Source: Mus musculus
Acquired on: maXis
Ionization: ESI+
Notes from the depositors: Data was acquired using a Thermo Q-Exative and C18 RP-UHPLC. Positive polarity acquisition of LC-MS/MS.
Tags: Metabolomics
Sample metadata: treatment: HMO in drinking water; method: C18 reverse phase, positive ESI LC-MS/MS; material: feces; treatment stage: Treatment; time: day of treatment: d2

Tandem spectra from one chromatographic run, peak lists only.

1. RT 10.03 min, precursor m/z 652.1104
large, over 40%: 117.0876, 157.1227, 388.2348, 389.2439, 417.2557, 447.2844, 463.2847, 505.3240, 621.4066, 649.3990, 649.4442
medium, 10 to 40%: 99.0825, 175.1281, 186.1232, 351.2223, 379.2341, 402.2515, 405.2419, 409.2592, 424.2604, 438.7745, 475.2985, 504.3192, 521.3115, 545.3558, 563.3688, 564.3763, 637.3951

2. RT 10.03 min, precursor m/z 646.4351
large, over 40%: 133.0824, 175.1259, 371.2318, 388.2373, 405.2377, 409.7561, 417.2618, 438.2853, 446.2801, 447.2830, 463.2820, 504.3199, 504.8243, 525.3354, 621.4084
medium, 10 to 40%: 117.0883, 197.1144, 273.1765, 313.1934, 330.1992, 380.2432, 388.7448, 389.2466, 409.2616, 445.2664, 475.2953, 562.8629, 563.3606

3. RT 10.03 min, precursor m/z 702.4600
large, over 40%: 702.4600
small, up to 10%: 89.0585, 115.0731, 117.0895, 133.0818, 172.1046, 175.1311, 361.2094, 375.2283, 389.2466, 403.2428, 405.2405, 419.2576, 424.2668, 424.7676, 429.2722, 446.2801, 453.2881, 460.2789, 511.3255, 521.3270, 535.3383, 621.4159, 651.4189, 653.4237, 653.7585, 681.4295, 695.4503

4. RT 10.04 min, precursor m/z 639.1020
large, over 40%: 639.1008
small, up to 10%: 87.0441, 117.0912, 186.1289, 233.1764, 255.1584, 331.2143, 342.2234, 380.2499, 389.2539, 395.2562, 419.2665, 424.2742, 424.7767, 447.2961, 477.3084, 482.8177, 505.3349, 511.3363, 535.3472, 540.3604, 563.3729, 593.3967, 621.4236, 637.1852, 637.4241

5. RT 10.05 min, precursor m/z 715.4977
large, over 40%: 117.0903, 175.1328, 177.1134, 425.2689, 447.2938, 461.2992, 505.3352, 512.3237, 621.4210, 671.6880, 679.4713, 712.1403, 712.8070
medium, 10 to 40%: 309.1769, 359.2260, 363.1980, 367.2272, 375.2393, 389.2510, 409.2700, 417.2632, 454.2878, 483.8104, 563.3888, 653.4203, 665.4540, 711.4561, 712.4714

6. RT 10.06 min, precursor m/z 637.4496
large, over 40%: 99.0822, 117.0908, 351.2262, 361.2199, 366.2292, 380.2480, 389.2552, 409.2709, 419.2679, 447.2943, 448.2930, 453.2980, 453.7993, 477.3078, 482.3180, 505.3381, 511.3352, 535.3534, 540.3632, 563.3829, 622.4285, 634.9119, 635.4180
medium, 10 to 40%: 409.7679, 424.2726, 438.2893, 491.3314

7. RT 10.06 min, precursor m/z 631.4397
large, over 40%: 175.1329, 197.1160, 263.1856, 313.2005, 322.2088, 351.2245, 361.2214, 366.2369, 375.2422, 380.7495, 389.2550, 409.2733, 409.7685, 419.2659, 424.2746, 424.7726, 431.2793, 433.2802, 438.2884, 447.2982, 448.2962, 453.2947, 482.3132, 505.3363, 525.8469, 535.3481, 536.3540, 621.4213

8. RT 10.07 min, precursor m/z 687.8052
large, over 40%: 687.8023
small, up to 10%: 87.0440, 89.0577, 99.0818, 108.0871, 115.0751, 117.0910, 175.1365, 186.1268, 337.2143, 388.2504, 395.2569, 402.2661, 419.2685, 420.2671, 431.2858, 433.2846, 435.2588, 447.2977, 453.2984, 504.3302, 505.3384, 555.3637, 638.7686, 639.1003, 650.1758, 668.1089, 679.4841

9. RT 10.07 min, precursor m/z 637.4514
large, over 40%: 87.0449, 313.2026, 366.2321, 375.2427, 389.2531, 395.2518, 419.2690, 438.2911, 447.3009, 453.2995, 467.3114, 477.3114, 505.3377, 540.8668, 564.3876, 621.4236, 635.1659, 635.4512
medium, 10 to 40%: 117.0916, 491.3179, 511.3360, 516.3455, 563.3798, 593.3975, 607.4105, 635.4165

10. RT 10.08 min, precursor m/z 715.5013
large, over 40%: 117.0929, 173.0969, 175.1358, 351.2273, 389.2549, 396.2441, 403.2545, 409.2693, 421.2495, 432.7789, 438.2944, 447.2957, 505.3403, 563.3826, 679.4644, 711.4608, 711.8060, 712.1443, 712.4811
medium, 10 to 40%: 338.2031, 371.2422, 402.7643, 479.2892, 483.3070, 577.8902, 599.8802, 671.9495, 712.8149

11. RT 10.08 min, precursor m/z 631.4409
large, over 40%: 117.0924, 172.1129, 380.2511, 380.7453, 389.2563, 419.2663, 424.2728, 431.7932, 438.2935, 448.3004, 453.3003, 482.3152
medium, 10 to 40%: 233.1764, 255.1589, 337.2205, 342.2238, 351.2355, 366.2306, 371.2458, 376.2379, 386.2516, 395.7571, 438.7924, 467.3152, 467.8134, 477.3083, 511.8357, 563.3823

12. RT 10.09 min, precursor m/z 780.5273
large, over 40%: 780.5280
small, up to 10%: 99.0790, 133.0849, 157.1206, 166.0895, 177.1124, 349.1889, 403.2506, 410.2542, 421.2413, 435.2561, 460.3046, 461.2894, 468.3016, 483.3060, 497.3260, 505.3394, 525.3389, 577.3828, 584.3851, 667.4288, 702.4703, 709.4680, 717.1738, 726.1379, 731.8375, 732.1674, 768.5143

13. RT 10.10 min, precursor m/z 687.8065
large, over 40%: 687.8054
small, up to 10%: 117.0908, 157.1227, 313.2076, 361.2245, 366.2393, 371.2456, 388.2456, 389.2573, 395.2593, 402.2650, 405.2455, 409.2671, 417.2696, 433.2818, 438.2915, 446.2936, 447.3011, 453.2990, 467.3396, 468.2972, 468.8064, 505.3500, 507.3198, 639.0972, 649.4263, 679.4783, 681.4409

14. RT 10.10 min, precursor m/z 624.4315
large, over 40%: 624.4302
medium, 10 to 40%: 622.0382
small, up to 10%: 79.0647, 115.0747, 117.0932, 157.1263, 313.2014, 335.2116, 344.2195, 351.9642, 373.2404, 380.2513, 389.2524, 393.9764, 431.2844, 433.2797, 447.3059, 448.3055, 456.0060, 461.3063, 477.9930, 489.8430, 490.3328, 491.3238, 505.3438, 540.0136, 607.4178, 621.4249

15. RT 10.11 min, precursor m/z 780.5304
large, over 40%: 780.5327
small, up to 10%: 115.0764, 117.0921, 233.1815, 305.1541, 371.2434, 373.2437, 410.2733, 411.2616, 447.2854, 454.7962, 460.2938, 526.3482, 599.8947, 651.4410, 682.4586, 687.4707, 687.7980, 687.8391, 716.8229, 717.4954, 723.4918, 732.4883, 739.4847, 753.5056, 765.5079, 767.9883, 768.5173

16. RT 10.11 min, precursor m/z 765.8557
large, over 40%: 765.8555
small, up to 10%: 99.0835, 115.0762, 133.0895, 173.0974, 261.1296, 352.2242, 361.2228, 377.2158, 403.2503, 410.2585, 424.2715, 453.2996, 477.3084, 483.8141, 490.3089, 491.3370, 541.3566, 667.4384, 683.4301, 687.4753, 695.4702, 702.4901, 716.8176, 717.1525, 717.4891, 717.8232, 761.8365

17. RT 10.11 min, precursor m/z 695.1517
large, over 40%: 115.0754, 117.0937, 175.1404, 190.9043, 233.1789, 319.1754, 345.2093, 345.7141, 371.2417, 374.2332, 377.2199, 380.2468, 389.2568, 403.2551, 409.2753, 432.2746, 435.2662, 438.2995, 447.3030, 461.2996, 461.7990, 577.8918, 638.7701, 664.4652, 672.7946, 679.4705
medium, 10 to 40%: 403.7547, 621.4225

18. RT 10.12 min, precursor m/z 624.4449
large, over 40%: 624.4448
medium, 10 to 40%: 622.0527
small, up to 10%: 115.0811, 117.0946, 144.0806, 371.2486, 375.2519, 389.2627, 393.9814, 402.2733, 409.2778, 409.7902, 415.9861, 433.2904, 438.3049, 447.3085, 448.3070, 467.3250, 467.8332, 478.0043, 505.3568, 540.0268, 549.3824, 558.0370, 563.3972, 580.3989, 621.4451

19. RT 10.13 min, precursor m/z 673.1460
large, over 40%: 673.1448
small, up to 10%: 115.0764, 117.0950, 157.1269, 186.1265, 233.1821, 308.2103, 342.2363, 380.2573, 389.2624, 391.2399, 395.2704, 405.2599, 417.2805, 429.2961, 447.3075, 475.8160, 487.3402, 489.3326, 505.3586, 539.3645, 545.3905, 621.4397, 624.4392, 638.6763, 671.4559

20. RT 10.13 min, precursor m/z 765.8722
large, over 40%: 765.8723
small, up to 10%: 115.0809, 117.0930, 134.0958, 177.1169, 186.1306, 337.2018, 367.7263, 374.2462, 381.2464, 395.2680, 403.2692, 405.2588, 417.7768, 474.8242, 481.3312, 483.3211, 507.3258, 527.8438, 565.3693, 579.3967, 607.4121, 619.4244, 702.4927, 709.4855, 717.8287, 730.2471, 762.2885

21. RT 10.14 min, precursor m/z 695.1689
large, over 40%: 117.0917, 133.0915, 177.1178, 190.9085, 233.1851, 313.2122, 319.1817, 374.2428, 389.2607, 403.2610, 403.7636, 409.2786, 432.2850, 435.2618, 447.3077, 461.3109, 461.8090, 467.8186, 490.3279, 505.3575, 519.3470, 548.3767, 548.8794, 577.8974, 621.4398, 639.1227, 672.8075, 673.1498

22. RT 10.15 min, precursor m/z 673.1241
large, over 40%: 673.1237
small, up to 10%: 99.0817, 108.0892, 115.0747, 117.0920, 175.1345, 313.2002, 331.2085, 359.2314, 375.2345, 376.2379, 380.2466, 389.2555, 402.2623, 405.2462, 409.2648, 417.2594, 419.2625, 433.2794, 438.2761, 438.3032, 446.2898, 447.2917, 453.7999, 475.3129, 482.3043, 505.3398, 563.3774

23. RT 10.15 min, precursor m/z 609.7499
large, over 40%: 609.7487
small, up to 10%: 99.0786, 115.0753, 117.0902, 146.9094, 157.1216, 175.1324, 313.2055, 331.2115, 342.7176, 351.2120, 371.2404, 379.7413, 389.2545, 400.2570, 400.7639, 438.2891, 447.2923, 467.3148, 496.3392, 505.3414, 506.3389, 525.3566, 563.3754, 563.4528

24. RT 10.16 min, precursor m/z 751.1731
large, over 40%: 751.1730
small, up to 10%: 117.0909, 151.0883, 157.1223, 186.1243, 366.2289, 388.2471, 410.2519, 432.2695, 432.7683, 437.7827, 439.2786, 449.2773, 453.7958, 475.2924, 483.3031, 504.3365, 505.8154, 533.3416, 563.3608, 620.9182, 672.7977, 702.1279, 702.4738, 702.8022, 708.4615, 708.7067, 711.4638

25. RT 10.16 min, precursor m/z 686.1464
large, over 40%: 117.0933, 175.1336, 352.2194, 380.2439, 389.2507, 409.2727, 410.2579, 439.2744, 439.7790, 447.2921, 468.3014, 497.3171, 505.3376, 507.3152, 555.3666, 563.3783, 623.4037, 679.4592, 681.4496, 682.4581, 682.7907, 683.1238
medium, 10 to 40%: 157.1233, 391.2333, 410.7588, 497.8291, 555.8624, 683.4585

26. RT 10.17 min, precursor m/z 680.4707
large, over 40%: 115.0736, 117.0922, 133.0842, 175.1355, 177.1115, 255.1575, 275.1522, 331.2076, 351.2272, 352.2143, 381.2371, 389.2514, 391.2312, 409.2619, 410.2586, 417.2693, 438.2923, 439.2734, 439.7812, 446.2907, 447.2903, 475.3062, 505.3354, 526.8479, 555.3619, 561.3583, 563.3813, 658.4521

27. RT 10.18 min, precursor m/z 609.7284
large, over 40%: 609.7282
small, up to 10%: 115.0711, 117.0862, 175.1258, 233.1685, 313.1893, 331.1974, 332.2011, 351.2141, 371.2350, 380.2306, 380.7347, 389.2368, 390.2354, 409.2515, 438.2779, 447.2762, 448.2836, 467.2936, 496.3166, 505.3208, 506.3194, 525.3271, 563.3644

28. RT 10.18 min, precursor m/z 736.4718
large, over 40%: 736.4713
small, up to 10%: 115.0713, 133.0840, 157.1170, 165.0984, 177.1068, 233.1667, 381.2166, 417.7633, 439.7563, 463.2755, 468.2830, 477.2880, 491.3036, 497.3117, 504.3085, 504.8090, 521.3175, 593.3725, 621.3874, 639.3720, 673.4414, 687.4622, 687.7709, 688.1030, 688.4387, 695.4404, 709.4464

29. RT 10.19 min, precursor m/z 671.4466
large, over 40%: 117.0865, 165.0926, 186.1182, 289.1498, 347.1922, 357.2091, 359.2097, 388.2292, 388.7291, 389.2371, 405.2351, 409.2510, 417.2552, 433.2676, 438.2707, 446.2664, 446.7739, 447.2831, 475.2871, 482.2964, 491.3020, 505.3169, 521.3107, 563.3600, 579.3549, 624.3967, 637.4001, 668.7619

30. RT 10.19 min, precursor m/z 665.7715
large, over 40%: 115.0716, 133.0806, 175.1281, 233.1673, 249.1564, 347.1944, 351.2147, 359.7079, 388.2305, 389.2365, 405.2346, 409.2520, 409.7548, 417.2533, 419.2498, 438.2702, 438.7723, 446.2719, 447.2760, 467.7979, 475.7934, 476.2971, 505.3181, 563.3571, 579.3561, 609.3859, 621.3987, 637.3923

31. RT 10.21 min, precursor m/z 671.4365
large, over 40%: 347.1909, 359.2028, 371.2230, 380.7269, 389.2315, 405.2302, 409.2469, 417.2458, 446.2632, 447.2749, 467.2887, 475.2847, 504.3038, 505.3087, 563.3479, 621.3884, 637.3847
medium, 10 to 40%: 117.0843, 289.1528, 331.1936, 351.2046, 388.2242, 438.2638, 438.7719, 463.2695, 665.4133

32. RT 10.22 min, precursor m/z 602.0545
large, over 40%: 117.0852, 233.1651, 351.2060, 380.2319, 389.2320, 409.2449, 438.2659, 447.2728, 448.2724, 467.2875
medium, 10 to 40%: 175.1246, 322.1834, 331.1956, 371.2205, 380.7293, 390.2377, 400.2401, 409.7502, 429.2674, 438.7739, 467.7883, 496.3043, 496.8085, 505.3140, 506.3198, 525.3299, 554.3359, 563.3515

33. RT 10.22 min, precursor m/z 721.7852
large, over 40%: 721.7841
small, up to 10%: 117.0849, 233.1619, 337.1966, 347.1892, 362.2055, 388.7256, 389.2265, 405.2305, 409.2446, 433.2549, 447.2702, 453.2866, 463.2708, 482.7925, 490.7881, 497.3071, 507.2831, 511.3100, 533.3240, 540.3270, 540.8303, 672.7494, 673.0829, 673.4310, 673.7583, 696.4261, 719.9406

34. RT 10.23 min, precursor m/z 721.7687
large, over 40%: 721.7670
small, up to 10%: 99.0721, 115.0690, 157.1082, 186.1089, 342.6962, 347.1814, 361.1934, 366.7023, 371.2310, 389.2231, 402.2234, 424.2390, 433.2516, 446.2593, 449.2360, 466.2643, 475.2765, 497.7833, 504.2914, 505.2956, 520.2994, 533.3128, 607.3575, 665.3963, 672.7327, 673.0652, 702.7488

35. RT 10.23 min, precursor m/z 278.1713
large, over 40%: 105.0621, 117.0611, 155.0738, 191.0719, 192.0777, 205.0872, 218.0943, 233.1154
medium, 10 to 40%: 91.0461, 103.0464, 106.0670, 115.0457, 129.0620, 141.0608, 149.0150, 178.0646, 179.0724, 180.0739, 193.0881, 203.0716, 204.0772, 206.0883, 234.1193, 278.1725
small, up to 10%: 118.0634, 156.0747, 217.0874, 219.0976

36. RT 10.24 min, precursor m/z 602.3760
large, over 40%: 117.0829, 313.1773, 342.1955, 380.2152, 389.2215, 409.2386, 438.2573, 447.2630, 467.2758, 505.3023, 563.3342
medium, 10 to 40%: 157.0931, 175.1228, 197.1045, 351.2005, 371.2126, 390.2289, 409.7391, 410.2368, 429.2538, 439.2631, 448.2623, 468.2773, 487.2918, 496.2941, 503.2855, 554.3223, 554.8237

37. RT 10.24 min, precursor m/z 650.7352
large, over 40%: 117.0832, 389.2233, 395.2222, 424.2412, 447.2606, 453.7612, 467.2754, 482.2814
medium, 10 to 40%: 175.1210, 337.1873, 351.2008, 361.1955, 366.2029, 373.2101, 380.7248, 402.2361, 409.2458, 419.2320, 431.2524, 431.7564, 438.2563, 453.2613, 460.2753, 467.7753, 477.2696, 505.2951, 563.3365, 621.3710

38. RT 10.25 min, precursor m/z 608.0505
large, over 40%: 331.1844, 389.2217, 409.7340, 447.2607, 505.3046, 561.3417, 563.3441, 605.5943, 605.8588, 606.1068
medium, 10 to 40%: 90.9698, 186.1094, 313.1765, 351.1990, 438.2586, 487.2960, 494.2704, 496.3024, 496.7976, 503.2843, 516.3111, 525.3181, 533.3027, 605.3592, 605.4321, 606.3471

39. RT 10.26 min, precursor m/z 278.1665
large, over 40%: 105.0602, 155.0713, 179.0704, 191.0689, 203.0681, 204.0748, 205.0835, 218.0910, 233.1128
medium, 10 to 40%: 91.0456, 117.0588, 118.0620, 128.0511, 129.0584, 141.0581, 149.0092, 178.0625, 180.0726, 192.0752, 193.0849, 206.0876, 216.0746, 217.0820, 219.0916, 234.1145, 278.1661
small, up to 10%: 103.0437, 127.0452

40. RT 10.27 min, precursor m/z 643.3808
large, over 40%: 643.3780
small, up to 10%: 117.0785, 157.1089, 175.1184, 233.1488, 331.1801, 375.1984, 389.2151, 390.2177, 402.2213, 409.2339, 429.2419, 431.2450, 433.2386, 437.2369, 438.2473, 467.2661, 491.2727, 496.2842, 497.2766, 505.2848, 506.3012, 518.2936, 549.3120, 563.3261, 621.3615, 640.3626, 641.8663

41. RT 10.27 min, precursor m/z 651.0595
large, over 40%: 233.1526, 331.1797, 361.1895, 395.2151, 409.2368, 419.2280, 424.2336, 433.2438, 438.2492, 447.2543, 453.2556, 467.2653, 482.2756, 482.7742, 496.2849, 511.2876
medium, 10 to 40%: 157.1091, 234.1539, 255.1440, 317.1693, 357.1952, 380.2119, 424.7406, 431.2364, 453.7524, 545.3080, 569.8305, 649.3677

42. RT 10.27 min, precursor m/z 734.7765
large, over 40%: 157.1103, 186.1072, 322.1742, 338.1705, 342.1890, 363.1668, 389.2172, 395.2187, 396.2017, 409.2305, 425.2246, 431.2320, 438.7500, 447.2568, 454.2423, 467.7690, 483.2592, 483.7621, 496.2839, 505.2900, 512.2797, 512.7776, 621.3634, 653.3553, 711.3849, 731.0933, 731.4173, 731.7475

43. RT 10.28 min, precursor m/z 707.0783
large, over 40%: 707.0769
small, up to 10%: 87.0336, 117.0803, 175.1187, 201.1058, 333.1583, 375.1938, 387.1959, 391.1894, 409.7260, 417.2247, 424.2344, 438.2487, 439.2385, 440.2369, 447.2542, 449.2335, 467.2593, 468.2502, 505.2966, 526.2928, 563.3206, 621.3511, 658.3911, 664.3661, 675.3727, 679.3982, 695.3917

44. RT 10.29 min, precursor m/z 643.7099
large, over 40%: 643.7094
small, up to 10%: 108.0764, 115.0671, 175.1204, 299.1544, 313.1693, 371.2071, 375.1984, 380.2109, 389.2139, 402.2235, 408.2310, 409.2326, 431.2338, 433.2393, 438.2516, 447.2516, 489.2765, 496.7733, 505.2922, 518.2979, 549.3207, 563.3235, 607.3507, 621.3609, 622.3673, 641.8690, 642.1054

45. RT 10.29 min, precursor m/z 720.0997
large, over 40%: 117.0799, 175.1195, 233.1548, 331.1764, 374.1953, 377.1847, 380.2107, 380.7198, 389.2133, 403.2082, 403.7111, 432.2311, 435.2131, 438.2411, 447.2517, 461.7542, 493.2480, 496.2855, 519.2813, 547.8118, 548.2971, 563.3265, 621.3583, 665.3881, 679.3947, 716.4114, 716.7299, 717.0737

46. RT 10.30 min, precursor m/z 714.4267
large, over 40%: 117.0809, 133.0739, 177.1028, 331.1772, 380.2092, 380.7137, 388.2049, 389.2161, 403.2154, 432.2304, 438.7520, 439.2473, 447.2518, 460.2459, 461.2468, 467.2591, 490.2640, 490.7662, 519.2969, 548.3026, 554.3176, 605.3379, 606.8350, 658.0458, 658.3835, 658.7152, 692.3984, 712.3920

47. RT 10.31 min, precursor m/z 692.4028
large, over 40%: 692.4020
small, up to 10%: 87.0321, 117.0826, 133.0704, 157.1093, 175.1150, 185.0955, 190.8850, 284.7836, 351.1954, 373.2021, 375.2039, 389.2204, 405.2120, 419.2222, 446.7393, 447.2500, 449.2273, 467.2627, 475.2704, 505.2874, 607.3453, 622.3650, 643.3785, 643.7013, 653.1223, 689.0573, 690.2904

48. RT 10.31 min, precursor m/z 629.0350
large, over 40%: 629.0352
small, up to 10%: 108.0781, 115.0610, 117.0788, 157.1074, 255.1360, 291.1896, 313.1668, 380.2124, 389.2133, 390.2142, 409.2250, 438.2523, 447.2524, 448.2564, 477.2361, 491.2734, 503.2681, 505.2910, 525.3126, 563.3232, 577.3151, 611.0615, 621.3611, 627.3457

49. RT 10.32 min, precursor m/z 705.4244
large, over 40%: 133.0735, 233.1521, 375.1948, 380.2105, 381.2015, 389.2137, 391.1947, 409.2299, 410.2214, 431.2366, 433.2398, 438.7495, 439.2376, 447.2485, 467.2664, 468.2578, 468.7543, 488.2704, 497.2761, 505.2901, 506.2939, 563.3215, 658.3824, 679.3953, 701.7347
medium, 10 to 40%: 117.0808, 186.1119, 313.1658

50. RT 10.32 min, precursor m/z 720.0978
large, over 40%: 389.2151, 447.2466, 461.2502, 496.2848, 716.4034, 716.7476, 717.0797
medium, 10 to 40%: 117.0788, 151.0689, 177.0951, 374.6871, 377.1805, 400.2208, 409.2220, 410.2104, 435.2149, 439.2361, 490.7717, 505.2838, 519.7843, 549.3121, 563.3218, 606.3333, 621.3535, 679.3924, 716.0730, 717.4106

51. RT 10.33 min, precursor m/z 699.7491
large, over 40%: 117.0795, 177.0934, 313.1689, 333.1548, 380.2064, 389.2152, 391.1894, 410.2185, 431.2350, 438.2434, 438.7533, 439.2356, 439.7383, 447.2527, 449.2324, 467.2681, 468.2572, 497.2650, 505.2824, 526.2979, 555.3069, 563.3220, 643.3750, 643.7087, 679.3937
medium, 10 to 40%: 351.2045, 388.2026, 408.2116
